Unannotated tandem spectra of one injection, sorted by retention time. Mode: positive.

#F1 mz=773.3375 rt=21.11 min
[184.0170, int 9999 | 508.8180, int 3488 | 424.8311, int 2368 | 382.6830, int 2253 | 713.9191, int 2167 | 540.9451, int 2042 | 466.8141, int 1699 | 512.9421, int 1545 | 590.0980, int 1346 | 604.0590, int 1302 | 757.4380, int 1196 | 295.1021, int 1119 | 491.0630, int 1074 | 576.8491, int 942]

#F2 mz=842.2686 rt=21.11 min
[184.1900, int 9999 | 74.0790, int 2335 | 618.1440, int 1839 | 692.2861, int 1765 | 104.0940, int 1749 | 657.0570, int 1456 | 535.0161, int 1435 | 646.9100, int 1350 | 783.9100, int 1332 | 556.9330, int 1277 | 86.0780, int 1197 | 371.0540, int 1180 | 362.2010, int 1118 | 485.2020, int 1108]

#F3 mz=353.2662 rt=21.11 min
[297.1381, int 9999 | 56.9330, int 7262 | 98.9510, int 3356 | 241.0150, int 2405 | 335.2970, int 2074 | 81.0961, int 1762 | 95.0480, int 1709 | 123.0770, int 1528 | 97.1271, int 1514 | 100.0170, int 1487 | 135.0820, int 1314 | 109.0501, int 1022 | 71.0290, int 975 | 209.0951, int 861]

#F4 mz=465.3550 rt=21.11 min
[405.3580, int 9999 | 383.4300, int 7439 | 409.2800, int 6699 | 362.0240, int 5132 | 447.3160, int 3765 | 123.1140, int 3088 | 109.0390, int 2746 | 83.0811, int 2727 | 68.9290, int 2594 | 111.1260, int 2504 | 97.0540, int 2474 | 329.2461, int 2429 | 353.2731, int 2369 | 57.0370, int 2078]

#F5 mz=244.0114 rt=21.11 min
[83.0011, int 9999 | 54.9111, int 7533 | 72.9751, int 2001 | 159.9830, int 1683 | 216.0300, int 858 | 112.0310, int 533 | 170.0381, int 460 | 131.9650, int 404 | 84.9721, int 361 | 129.9460, int 346 | 188.1050, int 280 | 57.0361, int 271 | 226.1130, int 263 | 157.8840, int 245]

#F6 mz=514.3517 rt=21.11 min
[200.9901, int 9999 | 181.0511, int 8705 | 315.3720, int 6830 | 403.2150, int 4870 | 459.2510, int 4040 | 202.0121, int 3193 | 182.0161, int 2944 | 148.9751, int 2685 | 314.3040, int 2602 | 121.0070, int 2075 | 413.4320, int 1163 | 133.0650, int 1003 | 347.1371, int 776 | 150.0410, int 765]

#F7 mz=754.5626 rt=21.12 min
[102.0940, int 9999 | 184.0820, int 5800 | 119.0670, int 5517 | 185.1111, int 1362 | 385.4120, int 462 | 653.4360, int 373 | 569.5380, int 356 | 613.4790, int 329 | 367.2701, int 271 | 472.5691, int 267 | 513.7400, int 257 | 519.2790, int 238 | 128.8510, int 236 | 521.6791, int 224]

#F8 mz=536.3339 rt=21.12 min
[299.0521, int 9999 | 415.0650, int 3663 | 148.9810, int 2088 | 281.0930, int 1972 | 167.0560, int 1432 | 344.8850, int 1309 | 359.0100, int 990 | 503.0660, int 892 | 221.1200, int 834 | 238.9861, int 774 | 223.1180, int 570 | 298.3630, int 492 | 73.0570, int 457 | 133.1200, int 320]

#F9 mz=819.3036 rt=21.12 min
[263.3061, int 9999 | 636.5080, int 4223 | 784.4240, int 4067 | 183.9270, int 2261 | 760.5571, int 1532 | 294.1970, int 1324 | 306.1930, int 1163 | 295.3360, int 1144 | 428.1041, int 1108 | 245.0621, int 1067 | 819.3051, int 1047 | 95.0260, int 1004 | 97.0490, int 970 | 484.0720, int 828]

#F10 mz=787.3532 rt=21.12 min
[315.3600, int 9999 | 316.2820, int 9774 | 311.2510, int 7856 | 314.3840, int 5000 | 772.3350, int 5000 | 310.3630, int 3615 | 268.2360, int 3244 | 687.4280, int 1965 | 267.2970, int 1881 | 184.0881, int 1460 | 155.9970, int 1218 | 83.0460, int 1120 | 81.0430, int 1009 | 109.0630, int 862]

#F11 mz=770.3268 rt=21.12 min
[489.9940, int 9999 | 316.2591, int 5771 | 315.3220, int 5556 | 533.9750, int 4794 | 268.3280, int 2939 | 314.3210, int 2259 | 97.0571, int 1929 | 294.2891, int 1877 | 184.1240, int 1828 | 83.0441, int 1691 | 69.0480, int 1637 | 111.1310, int 849 | 239.0430, int 770 | 85.1170, int 745]

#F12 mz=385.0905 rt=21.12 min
[225.0090, int 9999 | 239.1221, int 5546 | 356.7600, int 4157 | 220.9870, int 3523 | 299.0370, int 2668 | 149.0430, int 2495 | 99.1200, int 1760 | 73.0241, int 1745 | 167.0410, int 1531 | 91.0070, int 1517 | 295.0431, int 1473 | 227.0361, int 1311 | 102.0580, int 897 | 69.0020, int 554]

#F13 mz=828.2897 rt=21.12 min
[184.0120, int 9999 | 314.3640, int 2359 | 658.0881, int 1749 | 657.1200, int 1185 | 315.2161, int 853 | 770.3820, int 830 | 644.3520, int 611 | 86.0461, int 471 | 628.1220, int 402 | 222.0390, int 378 | 656.0600, int 347 | 771.4460, int 269 | 647.4940, int 251 | 587.2191, int 217]

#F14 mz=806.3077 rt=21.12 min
[184.1371, int 9999 | 95.0740, int 1694 | 625.3380, int 788 | 490.9740, int 688 | 205.9541, int 659 | 147.1530, int 570 | 625.7341, int 539 | 773.2311, int 507 | 97.0431, int 505 | 749.5780, int 498 | 185.1030, int 467 | 490.1171, int 420 | 534.7770, int 400 | 603.4760, int 398]

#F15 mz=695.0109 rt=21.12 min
[553.0110, int 9999 | 468.9560, int 5478 | 426.9140, int 4987 | 525.9091, int 3742 | 585.0801, int 3015 | 634.9980, int 2558 | 511.0171, int 2251 | 384.9540, int 2068 | 399.8370, int 1233 | 510.6721, int 1224 | 482.8750, int 1169 | 483.4120, int 929 | 542.7690, int 893 | 483.8191, int 889]

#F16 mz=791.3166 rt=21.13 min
[773.3391, int 9999 | 184.0670, int 7773 | 491.0340, int 7397 | 489.9550, int 7358 | 608.5250, int 5864 | 534.9880, int 5585 | 295.3450, int 5463 | 534.2610, int 4826 | 490.4130, int 4343 | 533.8181, int 4250 | 269.2780, int 4160 | 268.2760, int 3220 | 97.0700, int 2964 | 82.9870, int 2676]

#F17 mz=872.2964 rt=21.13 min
[590.0071, int 9999 | 634.1520, int 1565 | 83.0770, int 1340 | 633.7551, int 1340 | 294.2531, int 1171 | 111.0490, int 1009 | 102.0260, int 878 | 183.9921, int 873 | 97.0040, int 706 | 125.0750, int 689 | 631.0291, int 615 | 689.5881, int 605 | 85.0380, int 566 | 590.5050, int 548]

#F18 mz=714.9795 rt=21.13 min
[509.9540, int 9999 | 425.7591, int 9574 | 383.7400, int 9071 | 467.8450, int 7197 | 605.0310, int 6318 | 578.0910, int 5620 | 355.7791, int 5288 | 398.7231, int 4917 | 513.7940, int 3703 | 482.9370, int 3364 | 440.7231, int 3059 | 424.9770, int 2405 | 590.9360, int 2403 | 535.9590, int 2001]

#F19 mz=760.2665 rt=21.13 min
[184.1060, int 9999 | 239.2500, int 5737 | 282.1840, int 4711 | 299.0641, int 2114 | 301.0301, int 1324 | 359.0740, int 1278 | 417.0011, int 1234 | 224.9970, int 851 | 300.0100, int 816 | 357.0700, int 775 | 355.0970, int 690 | 166.9931, int 674 | 361.1370, int 623 | 281.0831, int 580]

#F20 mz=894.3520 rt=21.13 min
[124.9970, int 9999 | 698.0650, int 1344 | 299.1041, int 1136 | 536.1260, int 1036 | 605.9000, int 960 | 665.4971, int 946 | 760.0931, int 876 | 652.9280, int 857 | 485.1591, int 837 | 571.7130, int 753 | 87.8970, int 750 | 614.3320, int 748 | 645.3140, int 724 | 491.5430, int 719]

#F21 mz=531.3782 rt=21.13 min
[201.0511, int 9999 | 180.9980, int 4394 | 314.3640, int 3764 | 219.0790, int 1749 | 183.9320, int 1343 | 148.9561, int 1053 | 514.2960, int 977 | 104.1260, int 709 | 475.1880, int 641 | 119.1560, int 578 | 120.9530, int 536 | 185.1210, int 461 | 133.0341, int 439 | 513.3060, int 415]

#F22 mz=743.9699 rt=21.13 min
[620.8730, int 9999 | 538.8930, int 9828 | 511.7931, int 8139 | 427.7401, int 5307 | 412.7411, int 5058 | 496.7680, int 4821 | 454.7330, int 3974 | 266.1530, int 3100 | 469.9040, int 2978 | 578.7930, int 2890 | 248.0730, int 2490 | 525.8221, int 1965 | 489.9871, int 1952 | 400.7770, int 1720]

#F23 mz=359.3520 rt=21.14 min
[99.0181, int 9999 | 100.0360, int 3972 | 89.0440, int 3847 | 71.0220, int 2073 | 107.0680, int 2035 | 56.9150, int 1774 | 303.0570, int 1669 | 270.1500, int 1421 | 85.0690, int 1193 | 341.2220, int 920 | 81.0680, int 713 | 95.1040, int 705 | 83.1010, int 634 | 269.1901, int 538]

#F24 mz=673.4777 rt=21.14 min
[184.1871, int 9999 | 119.1360, int 1774 | 120.1021, int 1200 | 86.1140, int 323 | 656.4800, int 218 | 121.0601, int 218]

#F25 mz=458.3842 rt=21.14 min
[127.1091, int 9999 | 402.2680, int 6726 | 203.1130, int 4614 | 308.3210, int 4060 | 181.0520, int 4035 | 199.0990, int 2744 | 109.1261, int 2294 | 346.1580, int 2294 | 184.9561, int 2078 | 401.2870, int 1803 | 152.9821, int 1702 | 56.8991, int 1374 | 202.0980, int 1298 | 71.0151, int 1100]

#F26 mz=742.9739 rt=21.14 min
[537.9401, int 9999 | 453.7440, int 5771 | 619.8260, int 5170 | 510.8481, int 5073 | 411.7290, int 3567 | 495.8120, int 3093 | 468.7131, int 2151 | 496.1760, int 1899 | 577.7940, int 1440 | 426.6640, int 1362 | 536.6951, int 1341 | 364.1761, int 1307 | 482.9341, int 1224 | 426.9660, int 1218]

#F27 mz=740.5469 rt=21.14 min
[119.1590, int 9999 | 184.0120, int 8495 | 282.1941, int 1721 | 722.3311, int 1460 | 118.8491, int 1037 | 385.3180, int 963 | 321.0790, int 948 | 555.2521, int 939 | 718.1660, int 751 | 285.1721, int 715 | 228.2411, int 691 | 133.0690, int 669 | 653.6810, int 655 | 102.0160, int 625]

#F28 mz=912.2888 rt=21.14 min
[142.0740, int 9999 | 88.0731, int 3284 | 142.8540, int 3068 | 355.1030, int 2844 | 299.0330, int 2704 | 642.0680, int 2588 | 692.9510, int 2408 | 356.0161, int 2374 | 426.6911, int 2095 | 385.0870, int 1965 | 867.6050, int 1794 | 311.0090, int 1756 | 327.3850, int 1677 | 637.5030, int 1660]

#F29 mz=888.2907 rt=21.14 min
[310.2880, int 9999 | 97.0920, int 1427 | 95.0930, int 1394 | 267.2080, int 1227 | 266.1400, int 1096 | 109.1141, int 1037 | 123.1420, int 852 | 113.1231, int 703 | 292.1851, int 674 | 137.0780, int 539 | 81.0810, int 441 | 151.1071, int 366 | 249.1910, int 355 | 111.0860, int 329]

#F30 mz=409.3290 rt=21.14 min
[353.2401, int 9999 | 56.9630, int 8313 | 81.0780, int 7009 | 95.0581, int 6979 | 271.0760, int 6327 | 83.0600, int 5960 | 97.0400, int 5558 | 121.0980, int 5475 | 109.0871, int 5182 | 123.0641, int 5044 | 68.9770, int 4859 | 228.9600, int 4729 | 111.0530, int 4635 | 137.0640, int 4365]

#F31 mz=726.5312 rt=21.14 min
[184.0740, int 9999 | 119.1500, int 7958 | 74.0940, int 6943 | 86.0500, int 685 | 83.0090, int 627 | 286.3371, int 626 | 95.0260, int 538 | 111.0710, int 528 | 165.1150, int 500 | 81.0160, int 493 | 285.1260, int 466 | 602.4891, int 452 | 135.1050, int 451 | 270.1700, int 435]

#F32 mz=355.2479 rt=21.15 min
[91.0240, int 9999 | 284.9901, int 6837 | 72.9721, int 3691 | 303.0461, int 2981 | 269.0120, int 1770 | 249.1130, int 1673 | 71.0750, int 1452 | 95.0790, int 1286 | 97.0910, int 1238 | 267.2040, int 1203 | 299.1901, int 1052 | 337.3340, int 1039 | 57.0111, int 996 | 123.0440, int 916]

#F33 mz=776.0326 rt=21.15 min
[184.0661, int 9999 | 386.7100, int 7392 | 512.9421, int 7314 | 513.9470, int 7099 | 587.8141, int 6772 | 429.7141, int 6391 | 428.7440, int 5605 | 609.5490, int 3982 | 545.9460, int 3921 | 485.7790, int 3896 | 528.8820, int 3806 | 471.9200, int 3742 | 718.8380, int 3466 | 512.6021, int 3413]

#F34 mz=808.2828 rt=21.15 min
[184.0300, int 9999 | 185.0121, int 1377 | 534.0350, int 783 | 773.2070, int 735 | 86.0191, int 524 | 491.0821, int 441 | 625.5610, int 431 | 83.1170, int 429 | 773.5730, int 428 | 490.0840, int 402 | 186.1770, int 327 | 221.9520, int 259 | 662.5680, int 237 | 124.9830, int 229]

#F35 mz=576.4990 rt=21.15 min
[279.2390, int 9999 | 239.2671, int 6900 | 238.1861, int 6469 | 81.0490, int 5361 | 202.0721, int 3011 | 137.1360, int 2932 | 66.9860, int 2730 | 151.1940, int 2576 | 516.5800, int 2497 | 541.3251, int 2320 | 558.4791, int 2213 | 172.9241, int 2141 | 133.0240, int 2012 | 559.3990, int 1971]

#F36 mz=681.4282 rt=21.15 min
[569.3440, int 9999 | 513.2150, int 9799 | 625.4360, int 5356 | 591.3710, int 2822 | 647.4971, int 2802 | 535.3770, int 2374 | 537.3530, int 2052 | 481.2040, int 1313 | 495.3410, int 976 | 593.3521, int 848 | 457.0790, int 742 | 479.2111, int 598 | 607.4100, int 558 | 663.3521, int 538]

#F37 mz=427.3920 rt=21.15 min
[203.1250, int 9999 | 139.1120, int 2927 | 185.0540, int 2658 | 71.0991, int 1366 | 121.1320, int 1243 | 56.9891, int 919 | 81.0960, int 502 | 149.0871, int 427 | 95.0800, int 320 | 97.1261, int 280 | 157.1181, int 265 | 69.0401, int 251 | 165.0511, int 234 | 167.0741, int 223]

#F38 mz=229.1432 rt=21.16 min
[100.0281, int 9999 | 229.1411, int 7109 | 68.9000, int 2170 | 114.0850, int 1507 | 114.9890, int 1011 | 88.0540, int 897 | 108.1070, int 796 | 54.9450, int 724 | 57.0320, int 461 | 97.1010, int 330 | 146.9371, int 330 | 151.0880, int 290 | 70.0201, int 274 | 104.9161, int 262]

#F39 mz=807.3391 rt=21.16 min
[184.0580, int 9999 | 185.0680, int 1490 | 772.3251, int 1216 | 662.5400, int 881 | 490.1180, int 655 | 533.8870, int 330 | 551.2630, int 296 | 294.3390, int 272 | 534.2870, int 244 | 86.1011, int 206 | 268.3380, int 205]

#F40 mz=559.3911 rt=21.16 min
[347.1490, int 9999 | 403.2510, int 4511 | 441.3090, int 2409 | 503.3380, int 1959 | 447.3170, int 1577 | 291.1490, int 1542 | 541.4360, int 1257 | 485.3080, int 1153 | 241.0970, int 758 | 297.1591, int 755 | 429.1510, int 623 | 385.2361, int 616 | 459.2780, int 584 | 95.1320, int 293]

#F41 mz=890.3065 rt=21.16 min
[311.1541, int 9999 | 589.8571, int 9106 | 590.3160, int 4885 | 80.9901, int 3977 | 685.1970, int 3545 | 524.4340, int 3386 | 268.0450, int 3010 | 563.3561, int 2888 | 82.9690, int 2844 | 462.1641, int 2822 | 184.1421, int 2622 | 100.0930, int 2534 | 667.4341, int 2512 | 872.2230, int 2489]

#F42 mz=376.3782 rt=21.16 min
[106.9871, int 9999 | 88.9721, int 9583 | 130.0790, int 4003 | 56.9680, int 3548 | 123.1111, int 3013 | 340.2551, int 2891 | 85.0331, int 2751 | 283.2061, int 1942 | 358.1691, int 1859 | 81.0740, int 1813 | 96.9110, int 1219 | 202.0860, int 1161 | 98.9590, int 1100 | 171.0551, int 1089]

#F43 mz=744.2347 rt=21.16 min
[538.9410, int 9999 | 620.8680, int 9413 | 511.7810, int 7636 | 496.7661, int 5751 | 266.1930, int 5244 | 454.7310, int 5205 | 248.1781, int 4736 | 184.0791, int 3718 | 95.1060, int 3706 | 469.9190, int 3161 | 490.0580, int 2951 | 135.1000, int 2519 | 109.0940, int 2468 | 427.7500, int 2453]

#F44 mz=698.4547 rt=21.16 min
[239.0701, int 9999 | 225.0720, int 9345 | 221.0760, int 8593 | 298.9901, int 8066 | 569.3180, int 7167 | 625.4260, int 7084 | 369.1211, int 5786 | 295.2050, int 5566 | 513.2211, int 3889 | 148.9950, int 3745 | 681.5500, int 3222 | 119.1350, int 2414 | 167.0390, int 2365 | 591.3641, int 2103]

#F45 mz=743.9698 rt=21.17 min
[539.9850, int 9999 | 455.7430, int 8920 | 622.0740, int 8110 | 621.7401, int 7358 | 498.0990, int 6127 | 620.9930, int 4541 | 249.1240, int 4372 | 413.7621, int 4182 | 511.8770, int 3872 | 538.8210, int 3713 | 496.8641, int 3654 | 81.0691, int 3264 | 702.8041, int 3034 | 385.7120, int 2695]

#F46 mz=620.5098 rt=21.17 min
[227.2421, int 9999 | 184.0510, int 1323 | 538.8970, int 408 | 496.9950, int 363 | 104.1160, int 361 | 454.7480, int 340 | 227.9041, int 246 | 469.8330, int 244]

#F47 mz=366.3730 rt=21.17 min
[311.1990, int 9999 | 57.0181, int 3635 | 255.1371, int 2978 | 283.2030, int 2456 | 339.2560, int 2110 | 197.0450, int 1183 | 227.1171, int 772 | 349.3170, int 555 | 237.1281, int 258 | 111.0440, int 252 | 285.3130, int 237 | 271.1430, int 206]

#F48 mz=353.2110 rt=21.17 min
[297.1711, int 9999 | 57.0111, int 5428 | 335.2541, int 2043 | 241.1100, int 1866 | 99.1140, int 1858 | 69.0410, int 1381 | 97.0260, int 1212 | 83.0870, int 1071 | 109.1301, int 911 | 100.0520, int 904 | 123.0701, int 824 | 81.0950, int 774 | 183.0900, int 709 | 85.0870, int 656]

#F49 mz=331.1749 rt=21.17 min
[99.0091, int 9999 | 275.0041, int 2121 | 313.2050, int 2037 | 229.0260, int 1949 | 108.0450, int 1930 | 56.9720, int 1911 | 177.1131, int 1579 | 95.0861, int 1489 | 149.0200, int 1152 | 69.0050, int 1083 | 91.0651, int 1011 | 271.1270, int 1003 | 71.0270, int 998 | 121.0741, int 964]

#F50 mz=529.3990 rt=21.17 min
[184.0860, int 9999 | 104.0751, int 7118 | 529.4050, int 6987 | 511.4410, int 1737 | 473.3380, int 618 | 86.0190, int 441 | 258.1520, int 258 | 102.0901, int 219]

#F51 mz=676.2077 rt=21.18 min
[230.2081, int 9999 | 183.9971, int 1655 | 552.1480, int 1027 | 383.7200, int 700 | 467.9060, int 680 | 509.9410, int 670 | 425.9070, int 641 | 524.8960, int 615 | 104.0410, int 449 | 71.0360, int 348 | 507.9890, int 321 | 584.0170, int 232]

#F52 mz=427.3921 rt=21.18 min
[203.0630, int 9999 | 204.0401, int 6215 | 139.0811, int 2780 | 185.0760, int 2761 | 71.0471, int 1946 | 186.1140, int 1881 | 140.0791, int 1671 | 121.0930, int 1567 | 57.0751, int 1315 | 122.1000, int 721 | 72.1021, int 579 | 81.0751, int 561 | 97.0650, int 498 | 95.0510, int 475]

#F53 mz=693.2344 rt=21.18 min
[676.2820, int 9999 | 230.2401, int 2430 | 550.9351, int 650 | 508.9250, int 533 | 184.0860, int 483 | 466.9040, int 276 | 523.8600, int 261 | 647.3910, int 239 | 582.8510, int 237 | 382.8281, int 230 | 632.9630, int 226 | 508.1630, int 204]

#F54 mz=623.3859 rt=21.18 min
[511.3151, int 9999 | 567.3630, int 4475 | 455.2220, int 3254 | 399.0291, int 592 | 510.8430, int 465 | 605.3300, int 359 | 184.1140, int 327]

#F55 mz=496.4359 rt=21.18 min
[184.1001, int 9999 | 104.0881, int 7187 | 340.3661, int 3340 | 478.3630, int 1627 | 123.1510, int 478 | 313.3270, int 407 | 283.2590, int 290 | 419.3950, int 205]

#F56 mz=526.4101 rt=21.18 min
[253.2171, int 9999 | 110.9891, int 5698 | 83.0890, int 4414 | 125.0120, int 3071 | 184.0311, int 2820 | 207.1450, int 2318 | 209.1480, int 2044 | 239.1770, int 1822 | 104.0070, int 1601 | 153.0730, int 1578 | 149.0930, int 1553 | 161.0830, int 1523 | 133.0500, int 1517 | 97.0460, int 1433]

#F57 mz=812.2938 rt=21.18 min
[628.0010, int 9999 | 184.0311, int 9735 | 599.1260, int 1344 | 628.6380, int 900 | 185.0060, int 893 | 555.9730, int 827 | 490.9021, int 701 | 690.8901, int 660 | 320.0360, int 631 | 478.3461, int 614 | 256.8401, int 563 | 441.3641, int 563 | 501.0690, int 542 | 796.5341, int 529]

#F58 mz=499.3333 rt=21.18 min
[443.2751, int 9999 | 387.1780, int 2727 | 443.9120, int 460 | 331.1400, int 351 | 186.0050, int 287 | 439.3340, int 220]

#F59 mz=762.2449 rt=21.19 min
[238.1561, int 9999 | 183.9890, int 4606 | 490.0600, int 2136 | 240.1751, int 1592 | 266.1121, int 1166 | 94.9610, int 1142 | 534.0610, int 1103 | 284.2260, int 1054 | 97.1071, int 984 | 109.1380, int 942 | 83.0811, int 763 | 744.2590, int 749 | 80.9440, int 732 | 418.1260, int 706]

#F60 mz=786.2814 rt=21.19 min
[184.0511, int 9999 | 265.2671, int 1633 | 308.2931, int 1285 | 185.0320, int 603 | 95.0441, int 600 | 559.9011, int 543 | 81.0700, int 522 | 109.0850, int 356 | 603.5980, int 323 | 123.1100, int 320 | 264.3311, int 309 | 502.5280, int 301 | 85.9870, int 287 | 149.1640, int 281]

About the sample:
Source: Homo sapiens
MS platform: Orbitrap Eclipse
Study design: Lipidomics of NIST SRM 1950 reference plasma was used to test a capillary LC/nanoelectrospray method on an Orbitrap Tribrid instrument. MS/MS acquisition in the Orbitrap analyzer was compared with acquisition in the quadrupole linear ion trap (QLT), each in triplicate.
Preparation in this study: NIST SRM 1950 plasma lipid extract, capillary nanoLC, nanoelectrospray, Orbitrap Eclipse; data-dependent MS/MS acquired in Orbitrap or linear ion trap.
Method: MS/MS in quadrupole linear ion trap
Material: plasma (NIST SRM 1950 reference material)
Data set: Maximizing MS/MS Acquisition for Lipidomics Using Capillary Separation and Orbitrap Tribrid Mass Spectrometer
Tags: lipidomics, nanoLC, tribrid instrument
